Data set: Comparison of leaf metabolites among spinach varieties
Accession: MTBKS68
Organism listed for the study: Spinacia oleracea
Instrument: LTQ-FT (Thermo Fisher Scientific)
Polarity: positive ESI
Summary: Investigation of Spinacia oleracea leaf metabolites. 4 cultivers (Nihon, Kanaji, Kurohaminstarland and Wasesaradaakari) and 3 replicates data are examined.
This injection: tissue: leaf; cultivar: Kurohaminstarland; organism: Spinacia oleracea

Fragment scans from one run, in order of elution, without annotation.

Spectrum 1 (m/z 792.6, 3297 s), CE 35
554.0; 1000 / 613.6; 377 / 732.5; 240 / 335.4; 200 / 757.4; 185 / 783.8; 165 / 772.8; 95 / 392.2; 92 / 595.6; 90 / 585.5; 73 / 783.1; 70 / 473.1; 55 / 498.4; 50 / 631.7; 49 / 706.1; 46

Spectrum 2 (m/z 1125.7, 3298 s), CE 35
1067.6; 1000 / 1107.6; 254 / 1066.5; 119 / 996.7; 62

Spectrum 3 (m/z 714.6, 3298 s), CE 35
698.6; 1000 / 696.2; 340 / 393.3; 252 / 392.6; 152 / 705.4; 131 / 534.4; 127 / 448.8; 121 / 706.2; 108 / 317.2; 84 / 668.6; 75 / 460.2; 67 / 416.6; 61 / 394.4; 61 / 697.1; 60 / 407.7; 59 / 444.9; 58 / 667.7; 56 / 549.4; 56 / 497.1; 56 / 373.4; 54 / 447.8; 53 / 446.9; 48 / 278.1; 44

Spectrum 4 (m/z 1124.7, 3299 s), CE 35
1066.5; 1000 / 1106.6; 239 / 995.5; 79

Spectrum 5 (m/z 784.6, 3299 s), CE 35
643.4; 1000 / 504.4; 541 / 738.3; 538 / 522.4; 460 / 502.5; 419 / 615.6; 301 / 651.3; 284 / 520.3; 237 / 319.3; 211 / 510.3; 201 / 588.9; 194 / 648.5; 190 / 601.6; 178 / 506.3; 176 / 500.4; 175 / 503.5; 168 / 674.6; 150 / 221.3; 146 / 387.5; 117 / 634.4; 107 / 397.4; 106 / 686.9; 99 / 553.7; 93 / 622.5; 93 / 766.3; 85 / 764.0; 84 / 530.5; 81 / 737.4; 77

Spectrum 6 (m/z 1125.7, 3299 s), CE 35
1067.6; 1000 / 1107.6; 274 / 1066.8; 153 / 996.7; 57 / 1039.7; 41

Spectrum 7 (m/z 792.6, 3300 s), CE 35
554.2; 1000 / 613.5; 541 / 553.5; 388 / 732.6; 198 / 328.2; 170 / 471.0; 155 / 612.5; 150 / 548.1; 129 / 772.3; 114 / 739.5; 109 / 403.5; 108 / 585.5; 106 / 733.6; 84 / 313.2; 80 / 611.5; 77 / 697.5; 67 / 459.2; 67 / 470.4; 59 / 692.3; 57 / 525.4; 56 / 503.8; 54 / 315.3; 48 / 757.3; 47 / 742.7; 47 / 333.2; 46 / 515.3; 45

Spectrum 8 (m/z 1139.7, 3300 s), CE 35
1081.5; 1000 / 1121.6; 380 / 1010.5; 42

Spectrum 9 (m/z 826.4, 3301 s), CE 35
752.2; 1000 / 696.1; 558 / 809.1; 417 / 752.9; 398 / 743.9; 377 / 785.4; 332 / 803.7; 312 / 695.3; 266 / 794.7; 223 / 808.3; 208 / 687.2; 193 / 793.8; 191 / 738.5; 188 / 681.7; 126 / 674.3; 110 / 688.0; 109 / 745.0; 102 / 729.9; 91 / 751.2; 91 / 472.1; 70 / 698.3; 68 / 396.2; 62 / 806.4; 60 / 680.1; 59 / 809.9; 57 / 772.1; 56 / 781.5; 56 / 678.4; 55

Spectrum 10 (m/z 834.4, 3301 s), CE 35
752.3; 1000 / 696.1; 893 / 794.1; 833 / 816.9; 730 / 802.3; 662 / 802.9; 379 / 681.9; 274 / 793.2; 177 / 738.8; 171 / 806.8; 139 / 825.4; 133 / 811.7; 131 / 743.5; 130 / 554.1; 129 / 753.0; 127 / 746.2; 117 / 673.1; 105 / 680.7; 98 / 278.5; 91 / 817.9; 90 / 760.1; 89 / 472.2; 80 / 308.2; 79 / 808.3; 70 / 768.3; 69 / 819.9; 63 / 780.1; 62 / 784.8; 62

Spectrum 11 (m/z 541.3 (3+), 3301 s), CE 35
736.5; 1000 / 491.3; 132 / 509.6; 76 / 680.0; 48 / 525.6; 42

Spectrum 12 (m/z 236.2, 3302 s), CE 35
86.2; 1000 / 87.2; 197

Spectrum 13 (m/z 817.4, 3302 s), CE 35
743.2; 1000 / 743.9; 311 / 795.3; 284 / 803.0; 278 / 713.2; 208 / 766.9; 206 / 800.8; 203 / 548.8; 186 / 729.5; 185 / 786.1; 181 / 549.4; 173 / 554.6; 166 / 440.0; 149 / 736.4; 124 / 686.6; 116 / 308.3; 112 / 613.4; 108 / 780.2; 107 / 488.9; 106 / 584.2; 101 / 801.8; 100 / 687.4; 97 / 680.1; 97 / 626.4; 96 / 612.1; 95 / 615.2; 95 / 442.0; 94 / 483.3; 74

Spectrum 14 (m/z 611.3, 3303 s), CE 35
450.3; 1000 / 399.2; 813 / 449.2; 748 / 398.2; 727 / 579.3; 403 / 397.2; 344 / 448.2; 228 / 195.1; 134 / 437.1; 123 / 438.1; 122 / 367.2; 112 / 578.6; 105 / 366.2; 104 / 370.2; 94 / 436.2; 85 / 369.2; 76 / 196.2; 74 / 365.3; 73 / 368.1; 73 / 236.3; 65 / 237.2; 43

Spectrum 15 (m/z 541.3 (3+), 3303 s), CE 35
736.3; 1000 / 736.9; 626 / 491.4; 217 / 509.7; 140 / 497.9; 89 / 680.0; 78 / 525.5; 67

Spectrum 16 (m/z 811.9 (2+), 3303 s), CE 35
737.1; 1000 / 681.0; 316 / 680.2; 207 / 738.0; 193 / 666.6; 165 / 788.9; 163 / 1166.5; 132 / 723.5; 88 / 1165.4; 86 / 793.9; 84 / 728.6; 72 / 1167.5; 52 / 1067.2; 46 / 1223.6; 41

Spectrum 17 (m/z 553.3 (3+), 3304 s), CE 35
690.4; 1000 / 631.7; 388 / 575.5; 333 / 733.1; 317 / 632.5; 290 / 542.3; 254 / 425.9; 242 / 701.5; 229 / 457.0; 224 / 677.0; 214 / 676.2; 202 / 533.6; 193 / 489.6; 189 / 746.8; 177 / 681.6; 163 / 529.5; 161 / 691.3; 160 / 481.4; 151 / 621.7; 150 / 541.4; 145 / 460.9; 131 / 451.6; 130 / 538.2; 122 / 527.4; 93 / 821.1; 93 / 680.5; 91 / 622.4; 90 / 669.1; 78

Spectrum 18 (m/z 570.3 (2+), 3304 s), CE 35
541.5; 1000 / 561.5; 137 / 506.0; 65 / 483.0; 65 / 539.5; 65

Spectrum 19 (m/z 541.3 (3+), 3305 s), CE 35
736.5; 1000 / 491.3; 137 / 509.6; 80 / 525.7; 52 / 680.1; 41

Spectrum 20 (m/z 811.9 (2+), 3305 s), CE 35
737.4; 1000 / 681.0; 443 / 736.7; 336 / 789.0; 260 / 680.3; 251 / 667.0; 163 / 1166.5; 141 / 723.5; 126 / 1165.5; 103 / 1223.6; 102 / 666.2; 87 / 728.1; 85 / 1066.7; 67 / 794.4; 59 / 793.8; 58 / 1164.6; 55 / 738.4; 49 / 1067.6; 44 / 1222.5; 41

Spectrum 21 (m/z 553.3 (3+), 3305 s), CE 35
690.5; 1000 / 631.9; 617 / 575.4; 421 / 676.5; 373 / 701.5; 319 / 541.7; 309 / 621.9; 294 / 733.1; 208 / 457.0; 196 / 681.6; 189 / 533.2; 178 / 451.5; 162 / 529.4; 158 / 747.0; 148 / 481.4; 146 / 691.3; 145 / 677.5; 143 / 537.9; 134 / 528.1; 133 / 538.9; 132 / 425.7; 131 / 460.7; 116 / 468.1; 112 / 633.0; 109 / 630.4; 103 / 542.4; 102 / 519.9; 101 / 518.4; 96

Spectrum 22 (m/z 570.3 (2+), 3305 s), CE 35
541.5; 1000 / 561.5; 132 / 539.5; 73 / 483.0; 62 / 492.1; 54 / 505.7; 47

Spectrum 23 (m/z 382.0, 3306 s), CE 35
314.1; 1000 / 313.5; 313

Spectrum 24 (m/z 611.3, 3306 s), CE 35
450.2; 1000 / 399.3; 733 / 449.2; 655 / 398.2; 639 / 579.2; 409 / 397.2; 341 / 448.3; 208 / 438.2; 128 / 195.1; 122 / 367.2; 109 / 196.2; 95 / 366.3; 95 / 370.2; 80 / 437.2; 78 / 369.1; 77 / 237.2; 68 / 236.1; 65 / 436.3; 63 / 368.1; 61 / 365.2; 50 / 578.1; 48 / 594.2; 42

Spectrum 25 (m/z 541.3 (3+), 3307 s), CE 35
736.5; 1000 / 491.3; 119 / 509.7; 88 / 525.6; 55 / 497.9; 53 / 680.0; 53

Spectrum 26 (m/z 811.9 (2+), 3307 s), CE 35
737.4; 1000 / 680.6; 535 / 736.7; 317 / 788.9; 238 / 1166.5; 154 / 723.6; 146 / 794.1; 136 / 666.9; 128 / 681.4; 127 / 1165.6; 86 / 679.8; 81 / 666.2; 75 / 728.7; 66 / 1223.6; 63 / 1164.5; 60 / 1066.4; 58 / 1067.4; 47 / 789.5; 47 / 1222.5; 40

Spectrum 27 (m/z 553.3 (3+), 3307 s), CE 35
690.4; 1000 / 533.5; 589 / 575.4; 557 / 631.8; 517 / 732.9; 410 / 632.5; 366 / 541.9; 360 / 538.6; 315 / 676.3; 271 / 481.1; 267 / 701.6; 266 / 691.4; 251 / 474.0; 239 / 426.1; 237 / 630.5; 228 / 451.6; 225 / 527.8; 180 / 668.2; 176 / 494.8; 174 / 542.6; 142 / 498.4; 140 / 583.4; 139 / 529.3; 131 / 682.7; 126 / 621.9; 120 / 466.3; 116 / 504.7; 105 / 539.3; 105

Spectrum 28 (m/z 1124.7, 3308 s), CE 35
1066.5; 1000 / 1106.6; 274 / 995.4; 85

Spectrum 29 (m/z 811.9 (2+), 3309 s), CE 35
737.5; 1000 / 736.7; 483 / 681.0; 475 / 680.2; 342 / 788.8; 201 / 723.6; 165 / 1166.5; 165 / 1165.5; 142 / 666.9; 124 / 794.1; 115 / 1223.5; 77 / 789.5; 73 / 1164.5; 67 / 666.2; 64 / 1067.5; 61 / 722.7; 58 / 728.2; 57 / 1066.5; 51 / 1167.7; 49 / 1222.4; 45 / 728.9; 44

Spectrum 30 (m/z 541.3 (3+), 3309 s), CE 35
736.5; 1000 / 491.3; 128 / 509.9; 61 / 525.6; 56 / 679.8; 48

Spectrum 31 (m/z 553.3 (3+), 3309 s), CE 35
690.5; 1000 / 632.0; 515 / 541.9; 437 / 575.4; 369 / 533.3; 293 / 747.0; 282 / 701.5; 279 / 425.9; 223 / 622.0; 218 / 677.1; 197 / 691.4; 187 / 676.3; 179 / 681.6; 171 / 733.1; 168 / 529.3; 163 / 451.5; 159 / 538.4; 146 / 481.6; 129 / 468.0; 120 / 632.9; 115 / 532.0; 113 / 457.0; 110 / 668.3; 106 / 466.4; 98 / 421.2; 92 / 472.5; 87 / 623.5; 87 / 510.3; 86

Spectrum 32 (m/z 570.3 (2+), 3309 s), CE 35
541.5; 1000 / 561.5; 119 / 506.1; 69 / 539.6; 52 / 483.0; 45

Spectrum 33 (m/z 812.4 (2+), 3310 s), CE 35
737.8; 1000 / 737.0; 786 / 680.5; 522 / 681.4; 403 / 789.3; 265 / 667.1; 162 / 723.8; 144 / 1165.6; 141 / 738.5; 141 / 1167.5; 141 / 1166.6; 138 / 666.1; 81 / 794.2; 76 / 1224.6; 70 / 1067.4; 67 / 722.8; 67 / 1223.6; 62 / 794.8; 61 / 1066.4; 59 / 1222.6; 59 / 728.5; 57 / 789.9; 56 / 1068.5; 43

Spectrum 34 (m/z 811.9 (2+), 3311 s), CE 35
737.5; 1000 / 681.0; 474 / 736.7; 338 / 680.2; 238 / 788.9; 235 / 1166.5; 132 / 667.0; 123 / 794.1; 111 / 723.6; 107 / 1165.5; 98 / 722.9; 81 / 728.5; 71 / 666.2; 70 / 1067.6; 65 / 1223.6; 63 / 1066.6; 62 / 1164.6; 61 / 1222.6; 51

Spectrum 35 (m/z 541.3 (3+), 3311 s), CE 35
736.5; 1000 / 491.3; 133 / 509.6; 96 / 525.6; 57 / 680.0; 49

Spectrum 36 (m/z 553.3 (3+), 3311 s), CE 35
690.6; 1000 / 621.7; 479 / 631.8; 477 / 533.8; 427 / 676.9; 406 / 575.3; 365 / 541.7; 365 / 632.6; 344 / 538.4; 299 / 691.4; 266 / 489.5; 221 / 498.5; 200 / 701.4; 200 / 542.3; 178 / 425.7; 176 / 733.1; 169 / 676.3; 167 / 622.5; 166 / 733.9; 164 / 457.0; 157 / 821.3; 156 / 528.0; 144 / 682.4; 143 / 539.3; 142 / 468.4; 142 / 747.8; 130 / 490.1; 129 / 532.2; 128

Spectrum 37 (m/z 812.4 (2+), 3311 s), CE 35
737.7; 1000 / 681.4; 399 / 736.9; 348 / 680.6; 341 / 789.4; 318 / 738.5; 128 / 1166.5; 122 / 1167.4; 116 / 723.9; 109 / 666.7; 95 / 1165.5; 89 / 667.4; 85 / 794.3; 82 / 795.0; 74 / 1224.6; 65 / 1068.5; 51 / 723.0; 48 / 728.6; 44

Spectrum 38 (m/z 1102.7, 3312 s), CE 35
666.4; 1000 / 665.4; 589 / 1084.5; 460 / 648.3; 288 / 1044.3; 248 / 486.4; 223 / 892.4; 160 / 647.4; 147 / 608.3; 131 / 485.2; 122 / 971.3; 109 / 505.2; 102 / 607.1; 99 / 891.6; 76 / 598.2; 60 / 874.8; 59 / 339.3; 58 / 514.3; 58 / 632.4; 49 / 620.3; 41 / 537.3; 40

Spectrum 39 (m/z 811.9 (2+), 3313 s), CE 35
737.1; 1000 / 681.0; 345 / 680.2; 309 / 788.9; 168 / 738.0; 167 / 1166.6; 143 / 723.5; 135 / 666.8; 104 / 794.0; 104 / 1165.6; 98 / 728.2; 72 / 789.5; 63 / 1067.5; 47 / 722.8; 44 / 1066.5; 44

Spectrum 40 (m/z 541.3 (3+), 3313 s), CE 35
736.6; 1000 / 525.7; 77 / 491.4; 77 / 509.5; 68 / 737.5; 63 / 680.0; 43

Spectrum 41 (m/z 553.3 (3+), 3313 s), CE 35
690.5; 1000 / 575.5; 527 / 631.8; 481 / 676.4; 324 / 733.0; 323 / 632.6; 287 / 542.1; 265 / 533.7; 265 / 701.6; 260 / 681.6; 237 / 457.0; 222 / 691.4; 206 / 532.9; 205 / 547.5; 186 / 481.3; 169 / 541.5; 168 / 677.5; 167 / 538.4; 162 / 747.0; 160 / 623.0; 149 / 451.4; 148 / 426.4; 142 / 621.8; 131 / 519.4; 122 / 668.1; 121 / 425.7; 113 / 468.3; 109 / 460.7; 109

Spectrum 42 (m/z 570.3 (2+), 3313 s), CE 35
541.5; 1000 / 561.6; 155 / 539.5; 79 / 506.0; 62 / 492.0; 58 / 483.1; 52

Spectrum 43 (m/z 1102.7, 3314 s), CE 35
666.2; 1000 / 665.2; 575 / 1084.6; 418 / 1044.4; 335 / 486.2; 184 / 647.3; 175 / 648.3; 147 / 485.2; 124 / 989.6; 95 / 892.9; 87 / 607.3; 82 / 745.5; 61 / 608.3; 56 / 893.5; 53 / 340.1; 52 / 536.3; 49 / 632.4; 47 / 598.5; 46 / 339.0; 44

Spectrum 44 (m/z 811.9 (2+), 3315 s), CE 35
737.4; 1000 / 680.9; 475 / 736.6; 383 / 680.2; 260 / 788.9; 233 / 723.2; 168 / 1166.5; 156 / 794.1; 135 / 667.0; 133 / 1165.5; 123 / 666.1; 82 / 1223.5; 82 / 1164.5; 63 / 728.2; 58 / 1066.5; 57 / 1222.6; 49 / 1067.5; 48

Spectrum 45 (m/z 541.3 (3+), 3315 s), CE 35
736.3; 1000 / 737.0; 847 / 491.3; 241 / 509.7; 159 / 525.6; 121 / 680.1; 85 / 497.7; 69 / 583.0; 53 / 482.1; 43

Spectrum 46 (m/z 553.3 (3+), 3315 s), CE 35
632.1; 1000 / 690.4; 963 / 733.2; 490 / 542.1; 398 / 575.2; 381 / 575.9; 352 / 676.7; 324 / 691.2; 298 / 538.2; 286 / 746.9; 285 / 701.8; 284 / 528.3; 254 / 533.5; 240 / 481.8; 231 / 536.2; 219 / 547.1; 213 / 511.0; 208 / 466.3; 204 / 531.8; 203 / 461.0; 182 / 539.0; 179 / 621.8; 174 / 610.3; 167 / 692.3; 161 / 451.3; 139 / 681.4; 137 / 426.0; 125 / 490.9; 118

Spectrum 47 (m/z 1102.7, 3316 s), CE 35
666.2; 1000 / 665.2; 736 / 1084.6; 638 / 648.3; 373 / 647.2; 269 / 1044.3; 259 / 486.4; 201 / 485.3; 147 / 607.2; 134 / 892.3; 120 / 608.1; 118 / 971.6; 110 / 487.4; 103 / 989.4; 83 / 1074.6; 74 / 339.2; 72 / 893.3; 66 / 632.2; 59 / 599.6; 57 / 746.5; 56 / 340.2; 50 / 391.4; 49 / 834.2; 47 / 638.1; 46 / 504.3; 44

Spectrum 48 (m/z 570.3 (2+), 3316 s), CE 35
541.5; 1000 / 561.5; 144 / 539.5; 76 / 505.9; 66 / 492.0; 59 / 483.0; 55

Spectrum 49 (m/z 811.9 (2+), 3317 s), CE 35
737.2; 1000 / 680.9; 399 / 680.1; 181 / 788.8; 159 / 738.0; 115 / 1166.5; 101 / 1165.5; 97 / 666.9; 88 / 794.5; 78 / 723.5; 78 / 666.2; 68 / 722.9; 61 / 1222.7; 54 / 728.6; 50 / 1223.6; 49 / 1066.4; 45 / 789.4; 41

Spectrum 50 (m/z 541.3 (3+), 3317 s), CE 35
736.5; 1000 / 491.3; 130 / 509.6; 83 / 680.0; 49 / 525.8; 43 / 497.9; 42

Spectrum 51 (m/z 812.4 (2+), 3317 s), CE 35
737.9; 1000 / 737.0; 603 / 681.4; 494 / 680.6; 396 / 789.4; 309 / 1166.5; 149 / 723.9; 140 / 667.1; 129 / 1167.6; 128 / 1165.5; 97 / 1223.5; 82 / 723.1; 76 / 1224.5; 69 / 794.9; 69 / 1222.3; 56 / 1067.6; 52 / 666.2; 52 / 729.2; 50 / 794.2; 46 / 682.5; 43 / 1164.5; 42
